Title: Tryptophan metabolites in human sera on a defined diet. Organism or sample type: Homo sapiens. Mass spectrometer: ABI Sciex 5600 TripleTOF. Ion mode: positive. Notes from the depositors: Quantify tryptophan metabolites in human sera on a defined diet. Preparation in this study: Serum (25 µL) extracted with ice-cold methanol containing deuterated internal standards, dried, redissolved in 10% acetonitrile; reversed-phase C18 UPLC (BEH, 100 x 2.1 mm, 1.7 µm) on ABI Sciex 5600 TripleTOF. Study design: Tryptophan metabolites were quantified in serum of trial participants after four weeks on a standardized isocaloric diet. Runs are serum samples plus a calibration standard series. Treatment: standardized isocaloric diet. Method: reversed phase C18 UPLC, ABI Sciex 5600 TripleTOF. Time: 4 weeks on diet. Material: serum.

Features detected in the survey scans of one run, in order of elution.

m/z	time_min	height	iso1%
295.359	13.72	1.4e2	-
189.183	13.72	1.3e2	-
325.275	13.72	1.1e2	-
399.373	13.76	6.9e2	-
451.321	13.76	6.6e2	-
406.322	13.76	5.7e2	-
417.345	13.76	5.6e2	-
414.836	13.76	4.7e2	-
393.240	13.76	4.5e2	-
343.373	13.76	3.8e2	-
445.381	13.76	3.4e2	-
395.328	13.76	3.2e2	-
424.331	13.76	2.6e2	-
377.309	13.76	1.8e2	-
475.438	13.76	1.3e2	-
186.167	13.80	7.3e2	-
231.199	13.80	4.5e2	-
415.368	13.84	6.9e2	-
397.357	13.84	5.7e2	-
255.260	13.88	6.3e2	-
385.344	13.88	5.1e2	-
172.150	13.88	4.9e2	-
499.052	13.88	4.1e2	-
155.121	13.88	3.9e2	-
467.417	13.88	3.7e2	-
384.305	13.88	3.5e2	-
493.384	13.88	3.5e2	-
392.820	13.88	3.2e2	-
406.825	13.88	2.8e2	-
271.218	13.88	2.4e2	-
383.340	13.88	2.3e2	-
219.232	13.88	2.2e2	-
384.372	13.88	1.6e2	-
361.312	13.88	1.5e2	-
279.125	13.88	7.6e1	-
373.282	13.92	7.9e2	42
381.269	13.92	6.8e2	-
486.362	13.92	5.9e2	-
491.406	13.92	4.3e2	-
469.695	13.92	3.8e2	-
421.380	13.92	2.8e2	-
341.269	13.92	2.8e2	-
404.330	13.92	2.3e2	-
357.844	13.92	2.0e2	-
237.207	13.92	2.0e2	-
435.324	13.92	1.8e2	-
460.342	13.92	1.6e2	-
399.306	13.92	1.6e2	-
115.122	13.92	9.9e1	-
293.242	13.95	6.1e2	-
498.918	13.95	5.7e2	-
379.255	13.95	5.7e2	-
456.671	13.95	5.0e2	65
335.258	13.95	5.0e2	-
313.274	13.95	3.6e2	-
313.312	13.95	2.9e2	-
219.195	13.95	2.5e2	-
495.467	13.95	2.4e2	-
313.204	13.95	1.9e2	-
476.903	13.99	5.0e2	91
485.415	13.99	4.8e2	40
341.353	13.99	3.7e2	-
487.397	13.99	3.4e2	-
441.992	13.99	3.3e2	-
469.388	13.99	3.2e2	-
353.219	13.99	3.0e2	-
261.248	13.99	2.7e2	-
351.345	13.99	1.5e2	-
233.251	13.99	1.4e2	-
395.375	13.99	1.4e2	-
448.337	13.99	1.2e2	-
355.151	13.99	1.1e2	-
479.320	14.03	6.4e2	-
331.300	14.03	6.1e2	-
463.397	14.03	4.7e2	-
334.288	14.03	4.4e2	-
423.320	14.03	3.9e2	-
423.397	14.03	2.5e2	-
411.385	14.03	2.5e2	-
435.398	14.03	2.0e2	-
189.169	14.03	1.9e2	-
405.420	14.03	1.5e2	-
416.334	14.03	1.5e2	-
385.385	14.03	1.4e2	-
365.303	14.03	1.3e2	-
419.365	14.07	6.0e2	-
249.211	14.07	5.5e2	-
454.883	14.07	3.9e2	-
407.436	14.07	3.2e2	-
368.231	14.07	2.9e2	-
253.243	14.07	2.6e2	-
351.337	14.07	1.1e2	-
241.278	14.07	1.0e2	-
263.221	14.07	1.0e2	-
259.270	14.07	9.9e1	-
383.373	14.07	9.5e1	-
435.847	14.11	4.9e2	-
322.307	14.11	4.9e2	-
424.354	14.11	4.3e2	-
226.240	14.11	4.2e2	-
432.870	14.11	3.6e2	-
354.274	14.11	2.5e2	-
217.202	14.11	2.4e2	-
456.353	14.11	2.1e2	-
247.218	14.11	2.0e2	-
173.170	14.11	1.1e2	-
265.280	14.11	9.6e1	-
268.179	14.18	5.8e2	-
277.210	14.18	3.2e2	-
465.416	14.22	6.9e2	-
452.362	14.22	6.2e2	-
489.044	14.22	3.6e2	-
276.263	14.22	3.0e2	-
429.384	14.22	2.8e2	-
403.307	14.22	2.0e2	-
415.370	14.26	6.9e2	-
391.404	14.26	6.8e2	38
410.811	14.26	5.9e2	-
421.845	14.26	5.2e2	60
476.021	14.26	5.1e2	-
467.424	14.26	4.4e2	-
269.240	14.26	3.9e2	-
461.677	14.26	3.7e2	-
491.034	14.26	3.0e2	-
459.690	14.26	2.8e2	-
385.353	14.26	2.3e2	-
474.704	14.26	2.2e2	-
413.833	14.26	2.1e2	-
383.344	14.26	1.9e2	-
369.232	14.26	1.6e2	-
197.173	14.26	1.2e2	-
405.345	14.26	1.1e2	-
410.852	14.26	1.0e2	-
493.450	14.26	1.0e2	-
198.206	14.30	8.0e2	-
350.271	14.30	6.1e2	-
336.280	14.30	4.1e2	-
449.415	14.30	3.8e2	-
446.666	14.30	3.7e2	-
412.321	14.30	3.7e2	71
261.177	14.30	3.0e2	-
203.187	14.30	2.5e2	-
445.012	14.30	2.3e2	-
431.987	14.30	2.2e2	-
438.357	14.30	1.9e2	-
236.191	14.30	1.7e2	-
373.307	14.30	1.5e2	-
363.318	14.30	1.3e2	-
401.392	14.30	1.0e2	-
287.305	14.30	8.8e1	-
91.061	14.34	8.2e2	-
455.389	14.34	8.1e2	-
444.386	14.34	5.9e2	-
351.285	14.34	3.4e2	-
293.280	14.34	3.3e2	-
380.292	14.34	3.1e2	35
368.224	14.34	2.8e2	-
309.271	14.34	2.0e2	-
431.404	14.34	1.8e2	-
257.204	14.34	1.3e2	-
191.147	14.34	1.3e2	-
263.215	14.34	1.0e2	-
212.189	14.34	1.0e2	-
483.909	14.38	3.2e2	-
492.425	14.38	2.2e2	-
453.377	14.41	3.4e2	-
347.332	14.41	1.0e2	-
292.262	14.41	7.8e1	-
245.253	14.45	6.6e2	-
172.150	14.45	5.7e2	-
353.219	14.45	3.7e2	-
371.231	14.45	3.4e2	-
155.121	14.45	2.7e2	-
300.315	14.45	2.5e2	-
273.198	14.45	2.2e2	-
273.252	14.45	2.1e2	-
415.202	14.49	3.0e2	-
291.265	14.49	2.2e2	-
349.275	14.49	1.7e2	-
472.885	14.53	7.7e2	58
291.301	14.53	6.8e2	23
495.365	14.53	6.3e2	-
279.190	14.53	6.3e2	-
252.259	14.53	6.2e2	-
223.192	14.53	4.8e2	-
464.873	14.53	3.5e2	-
493.717	14.53	2.8e2	86
495.705	14.53	2.7e2	52
461.891	14.53	2.2e2	-
225.208	14.53	2.1e2	-
273.288	14.53	2.1e2	-
194.135	14.53	2.0e2	-
139.124	14.53	1.4e2	-
104.115	14.53	1.4e2	-
205.180	14.53	1.3e2	-
84.003	14.53	9.9e1	-
99.977	14.53	8.2e1	-
297.276	14.57	8.2e2	-
442.355	14.57	7.6e2	45
451.366	14.57	5.7e2	-
484.386	14.57	4.8e2	-
480.693	14.57	4.2e2	61
431.362	14.57	3.8e2	-
485.383	14.57	3.5e2	-
491.357	14.57	3.0e2	-
479.039	14.57	2.4e2	-
351.291	14.57	2.3e2	-
189.182	14.57	1.9e2	-
488.377	14.57	1.9e2	-
492.398	14.57	1.8e2	-
207.195	14.57	1.8e2	-
470.409	14.57	1.7e2	-
287.268	14.57	1.4e2	-
421.341	14.57	1.3e2	-
137.145	14.57	8.8e1	-
167.050	14.57	8.0e1	-
395.270	14.61	7.8e2	-
257.276	14.61	6.9e2	25
249.211	14.61	6.6e2	-
450.870	14.61	5.3e2	-
255.260	14.61	4.7e2	-
415.323	14.61	2.8e2	-
371.145	14.61	2.5e2	-
295.260	14.61	1.7e2	-
327.258	14.61	1.6e2	-
439.876	14.61	1.6e2	-
417.352	14.61	1.5e2	-
464.697	14.61	1.3e2	-
357.842	14.61	1.3e2	-
69.998	14.61	1.2e2	-
342.818	14.61	1.2e2	-
460.383	14.64	5.4e2	-
409.341	14.64	3.8e2	-
363.296	14.64	2.9e2	-
354.235	14.64	2.8e2	-
462.393	14.64	2.7e2	-
393.263	14.64	2.1e2	-
433.417	14.64	1.8e2	-
356.230	14.64	1.5e2	-
261.237	14.64	1.4e2	-
436.392	14.64	1.2e2	-
228.220	14.68	7.0e2	-
197.173	14.68	5.0e2	-
195.157	14.68	4.6e2	-
226.203	14.68	4.5e2	-
420.339	14.68	3.3e2	-
428.854	14.68	2.8e2	-
136.124	14.68	2.1e2	-
136.074	14.68	1.4e2	-
239.114	14.68	8.9e1	-
53.847	14.68	7.6e1	-
354.295	14.72	4.0e2	-
447.361	14.72	3.6e2	-
179.160	14.72	3.3e2	-
307.297	14.72	3.1e2	-
349.221	14.72	2.5e2	-
274.686	14.72	2.5e2	-
491.394	14.72	2.3e2	-
335.293	14.72	1.8e2	-
235.230	14.72	1.8e2	-
356.332	14.72	1.7e2	-
363.223	14.72	1.7e2	-
283.203	14.72	9.6e1	-
67.033	14.76	6.1e2	-
466.014	14.76	3.8e2	-
55.044	14.76	3.7e2	-
80.055	14.76	3.6e2	-
52.021	14.76	3.4e2	-
451.338	14.76	3.2e2	52
135.129	14.76	3.0e2	-
255.224	14.76	1.0e2	-
164.160	14.76	8.8e1	-
92.044	14.76	7.6e1	-
187.077	14.76	5.9e1	-
51.013	14.76	5.9e1	-
459.345	14.80	6.5e2	-
277.248	14.80	6.5e2	-
422.813	14.80	6.2e2	46
431.832	14.80	6.0e2	-
184.091	14.80	5.7e2	-
311.214	14.80	5.6e2	-
250.207	14.80	5.3e2	-
398.812	14.80	5.0e2	-
342.318	14.80	5.0e2	-
377.311	14.80	4.9e2	-
124.975	14.80	4.9e2	-
145.135	14.80	4.5e2	-
100.965	14.80	4.1e2	-
357.847	14.80	3.8e2	-
150.142	14.80	3.7e2	-
123.127	14.80	3.4e2	-
173.095	14.80	3.3e2	-
371.268	14.80	3.3e2	-
163.164	14.80	3.2e2	-
153.141	14.80	3.1e2	-
403.824	14.80	3.0e2	-
495.293	14.80	3.0e2	-
300.179	14.80	2.9e2	-
452.007	14.80	2.9e2	-
419.309	14.80	2.8e2	-
98.969	14.80	2.5e2	-
220.136	14.80	2.5e2	-
341.133	14.80	2.5e2	-
147.130	14.80	2.5e2	-
195.122	14.80	2.4e2	-
126.971	14.80	2.3e2	-
237.176	14.80	2.1e2	-
115.121	14.80	1.8e2	-
121.111	14.80	1.7e2	-
241.277	14.80	1.6e2	-
130.061	14.80	1.5e2	-
143.972	14.80	1.4e2	-
108.090	14.84	4.1e2	-
409.818	14.84	2.2e2	-
225.209	14.84	1.6e2	-
188.074	14.84	1.1e2	-
151.127	14.84	8.0e1	-
497.407	14.87	6.9e2	-
387.298	14.87	5.9e2	29
393.339	14.87	4.7e2	-
447.436	14.87	4.0e2	-
329.282	14.87	3.3e2	-
186.167	14.87	2.9e2	-
436.659	14.87	2.0e2	78
435.357	14.87	1.9e2	-
319.259	14.87	1.7e2	-
491.419	14.87	1.5e2	-
364.296	14.87	9.5e1	-
161.147	14.91	8.2e2	-
231.202	14.91	7.9e2	-
95.093	14.91	2.9e2	-
498.726	14.91	1.9e2	-
276.260	14.91	1.4e2	-
215.149	14.91	1.1e2	-
251.227	14.95	6.3e2	-
236.191	14.95	2.8e2	-
495.188	14.95	2.2e2	-
280.267	14.95	1.6e2	-
493.448	14.95	1.5e2	-
467.375	14.95	1.2e2	-
343.230	14.95	1.2e2	-
326.415	14.95	1.1e2	-
368.262	14.99	4.6e2	-
395.147	14.99	4.3e2	-
114.101	14.99	3.4e2	-
81.075	14.99	3.0e2	-
359.336	14.99	2.3e2	-
327.289	14.99	1.9e2	-
97.108	14.99	8.7e1	-
482.876	15.03	6.9e2	-
441.346	15.03	5.3e2	-
479.895	15.03	4.4e2	71
294.275	15.03	4.4e2	31
323.294	15.03	3.6e2	-
412.317	15.03	2.8e2	-
431.404	15.03	2.3e2	-
341.309	15.03	1.8e2	-
405.309	15.03	1.2e2	-
486.372	15.03	1.1e2	-
482.058	15.03	9.2e1	-
364.360	15.03	8.0e1	-
279.263	15.07	7.5e2	-
471.381	15.07	4.8e2	41
463.397	15.07	4.7e2	-
453.372	15.07	2.9e2	-
405.382	15.07	2.9e2	-
361.209	15.07	2.7e2	-
485.701	15.07	2.6e2	-
239.263	15.07	2.6e2	-
469.374	15.07	2.4e2	-
491.426	15.07	2.2e2	-
483.713	15.07	2.1e2	78
419.800	15.07	1.8e2	-
421.304	15.07	1.6e2	-
420.800	15.07	1.2e2	-
413.374	15.07	1.1e2	-
432.804	15.07	7.9e1	-
341.344	15.10	5.1e2	-
491.358	15.10	3.7e2	-
169.139	15.10	3.4e2	-
487.359	15.10	3.3e2	-
445.380	15.10	3.2e2	-
449.366	15.10	2.4e2	-
470.687	15.10	2.1e2	95
385.389	15.10	2.0e2	-
468.903	15.10	1.7e2	-
469.036	15.10	1.5e2	-
185.134	15.10	1.4e2	-
285.289	15.10	1.2e2	-
351.292	15.10	1.2e2	-
432.332	15.10	8.6e1	-
181.104	15.10	6.5e1	-
496.436	15.14	6.7e2	-
460.358	15.14	5.7e2	61
457.881	15.14	2.3e2	70
323.256	15.18	5.5e2	-
295.258	15.18	3.7e2	-
317.244	15.18	2.7e2	-
442.346	15.18	2.7e2	-
261.248	15.18	2.1e2	-
